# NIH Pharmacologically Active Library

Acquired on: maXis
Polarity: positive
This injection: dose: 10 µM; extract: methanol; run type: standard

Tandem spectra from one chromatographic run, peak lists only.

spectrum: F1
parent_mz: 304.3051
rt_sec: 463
n	m/z (Th)	rel_int [%]
1	65.921	58
2	91.059	53
3	136.083	38
4	136.111	44
5	194.106	57
6	202.151	46
7	212.238	70
8	290.165	40
9	302.243	38
10	304.305	100

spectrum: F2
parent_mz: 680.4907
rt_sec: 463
n	m/z (Th)	rel_int [%]
1	327.076	22
2	328.084	22
3	383.144	61
4	439.200	52
5	440.210	29
6	495.264	87
7	496.269	50
8	551.328	100
9	552.337	38
10	607.380	51

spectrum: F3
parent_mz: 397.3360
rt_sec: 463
n	m/z (Th)	rel_int [%]
1	128.054	70
2	148.119	81
3	170.090	70
4	192.101	75
5	242.279	100
6	258.115	63
7	275.159	67
8	311.304	84
9	380.311	65
10	395.211	75

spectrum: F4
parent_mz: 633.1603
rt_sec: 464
n	m/z (Th)	rel_int [%]
1	136.118	72
2	224.072	85
3	243.072	81
4	287.001	73
5	296.899	79
6	357.070	78
7	362.034	76
8	405.293	72
9	593.463	79
10	631.434	100

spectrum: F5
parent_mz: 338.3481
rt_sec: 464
n	m/z (Th)	rel_int [%]
1	95.084	79
2	97.080	79
3	101.076	77
4	108.091	79
5	110.097	77
6	149.128	82
7	163.148	100
8	192.951	86
9	209.190	81
10	213.876	95

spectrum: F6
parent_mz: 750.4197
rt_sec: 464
n	m/z (Th)	rel_int [%]
1	441.292	13
2	521.221	13
3	638.286	8
4	685.446	14
5	693.343	19
6	695.343	22
7	709.376	100
8	710.389	88
9	711.381	99
10	712.382	33

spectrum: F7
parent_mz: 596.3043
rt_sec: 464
n	m/z (Th)	rel_int [%]
1	162.133	48
2	199.093	44
3	216.079	42
4	243.134	45
5	426.967	43
6	441.221	68
7	443.203	48
8	497.273	100
9	593.282	82
10	594.303	43

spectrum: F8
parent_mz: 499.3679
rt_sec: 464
n	m/z (Th)	rel_int [%]
1	155.088	77
2	184.881	91
3	189.078	100
4	271.132	88
5	322.261	93
6	325.183	88
7	366.158	79
8	411.192	88
9	442.738	88
10	496.216	82

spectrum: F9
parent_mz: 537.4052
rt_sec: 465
n	m/z (Th)	rel_int [%]
1	251.135	72
2	267.068	74
3	273.800	83
4	282.292	70
5	315.883	74
6	329.089	100
7	329.205	86
8	423.339	72
9	497.286	77
10	535.228	74

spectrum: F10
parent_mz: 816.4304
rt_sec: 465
n	m/z (Th)	rel_int [%]
1	234.078	37
2	266.071	100
3	267.072	43
4	359.125	69
5	360.127	59
6	719.351	53
7	720.355	41
8	772.424	36
9	789.421	21
10	816.426	29

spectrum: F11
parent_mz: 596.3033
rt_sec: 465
n	m/z (Th)	rel_int [%]
1	116.112	22
2	123.109	24
3	401.415	22
4	441.038	22
5	441.217	40
6	497.276	100
7	498.280	33
8	521.485	23
9	593.286	31
10	594.294	32

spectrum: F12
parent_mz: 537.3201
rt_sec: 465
n	m/z (Th)	rel_int [%]
1	221.137	77
2	277.968	86
3	283.283	90
4	292.154	79
5	311.133	77
6	329.068	100
7	329.099	98
8	332.821	77
9	401.143	87
10	534.334	86

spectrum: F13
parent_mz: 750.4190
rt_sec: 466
n	m/z (Th)	rel_int [%]
1	388.207	8
2	471.158	8
3	693.351	12
4	694.354	10
5	695.327	11
6	709.381	100
7	710.376	81
8	711.375	50
9	712.381	22
10	713.380	14

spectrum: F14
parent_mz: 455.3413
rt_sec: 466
n	m/z (Th)	rel_int [%]
1	64.036	69
2	152.105	54
3	174.127	100
4	190.014	80
5	230.199	69
6	281.133	56
7	342.340	56
8	372.011	58
9	372.987	58
10	374.045	60

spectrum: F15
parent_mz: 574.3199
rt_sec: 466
n	m/z (Th)	rel_int [%]
1	186.082	30
2	229.170	30
3	259.171	40
4	285.104	29
5	291.119	43
6	305.070	34
7	343.173	40
8	404.201	37
9	537.311	100
10	543.250	43

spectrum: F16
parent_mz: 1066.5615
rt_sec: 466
n	m/z (Th)	rel_int [%]
1	117.087	20
2	235.099	20
3	257.067	29
4	278.091	53
5	300.070	100
6	496.281	19
7	608.241	19
8	758.382	27
9	759.364	20
10	881.552	21

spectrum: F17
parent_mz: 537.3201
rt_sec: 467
n	m/z (Th)	rel_int [%]
1	105.070	82
2	265.064	100
3	280.856	89
4	282.287	95
5	319.797	85
6	329.073	87
7	349.171	93
8	466.469	98
9	534.836	82
10	535.766	96

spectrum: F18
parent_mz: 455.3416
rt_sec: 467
n	m/z (Th)	rel_int [%]
1	146.854	59
2	173.124	49
3	197.014	45
4	224.053	59
5	230.189	100
6	252.865	45
7	357.025	53
8	372.031	75
9	390.054	93
10	404.028	45

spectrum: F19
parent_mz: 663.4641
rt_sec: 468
n	m/z (Th)	rel_int [%]
1	106.960	37
2	327.069	45
3	363.174	37
4	383.147	100
5	495.264	93
6	496.266	55
7	551.332	89
8	552.333	58
9	553.350	37
10	661.449	39

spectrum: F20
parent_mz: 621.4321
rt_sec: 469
n	m/z (Th)	rel_int [%]
1	91.060	88
2	254.876	100
3	310.140	81
4	347.916	88
5	429.314	83
6	446.729	90
7	449.240	79
8	518.739	86
9	618.404	85
10	618.894	91

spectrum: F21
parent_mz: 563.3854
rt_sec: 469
n	m/z (Th)	rel_int [%]
1	137.135	18
2	196.135	18
3	226.944	16
4	274.189	18
5	329.884	17
6	374.361	18
7	521.286	18
8	525.405	17
9	553.931	16
10	563.378	100

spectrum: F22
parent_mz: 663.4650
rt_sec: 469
n	m/z (Th)	rel_int [%]
1	147.114	22
2	327.078	38
3	383.142	100
4	384.144	20
5	439.200	63
6	440.212	31
7	495.265	41
8	551.327	22
9	552.329	18
10	660.462	19

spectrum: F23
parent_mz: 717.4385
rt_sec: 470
n	m/z (Th)	rel_int [%]
1	226.959	51
2	284.799	31
3	291.176	30
4	456.180	30
5	497.191	34
6	497.275	100
7	498.284	91
8	656.499	27
9	713.967	40
10	714.449	38

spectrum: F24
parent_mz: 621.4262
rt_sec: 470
n	m/z (Th)	rel_int [%]
1	137.135	12
2	139.076	13
3	140.108	11
4	160.001	13
5	265.162	15
6	390.292	13
7	618.452	14
8	619.393	14
9	619.490	12
10	621.422	100

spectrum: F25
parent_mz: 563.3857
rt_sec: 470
n	m/z (Th)	rel_int [%]
1	91.056	56
2	121.097	51
3	137.135	49
4	171.109	56
5	187.121	60
6	242.914	51
7	282.269	56
8	359.127	51
9	524.380	65
10	561.377	100

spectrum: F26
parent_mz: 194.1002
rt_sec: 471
n	m/z (Th)	rel_int [%]
1	151.066	28
2	152.060	100
3	165.068	46
4	167.063	27
5	170.035	26
6	178.061	45
7	181.072	30
8	191.076	38
9	192.090	48
10	194.097	49

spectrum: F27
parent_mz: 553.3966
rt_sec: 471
n	m/z (Th)	rel_int [%]
1	110.074	25
2	121.957	26
3	313.184	100
4	345.266	26
5	347.244	28
6	515.317	26
7	529.432	30
8	550.325	35
9	551.369	30
10	551.435	49

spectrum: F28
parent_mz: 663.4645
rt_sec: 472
n	m/z (Th)	rel_int [%]
1	327.088	30
2	383.131	33
3	439.207	52
4	440.204	25
5	495.263	100
6	496.268	48
7	551.334	57
8	607.375	25
9	608.385	25
10	661.357	61

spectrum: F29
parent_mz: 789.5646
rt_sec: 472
n	m/z (Th)	rel_int [%]
1	156.093	44
2	219.175	64
3	305.191	100
4	375.142	69
5	511.354	72
6	567.412	66
7	568.413	60
8	675.316	48
9	786.586	48
10	788.010	44

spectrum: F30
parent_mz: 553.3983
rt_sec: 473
n	m/z (Th)	rel_int [%]
1	211.091	40
2	231.194	22
3	313.178	100
4	314.184	23
5	315.178	21
6	367.221	22
7	415.035	23
8	492.291	21
9	551.346	33
10	553.390	31
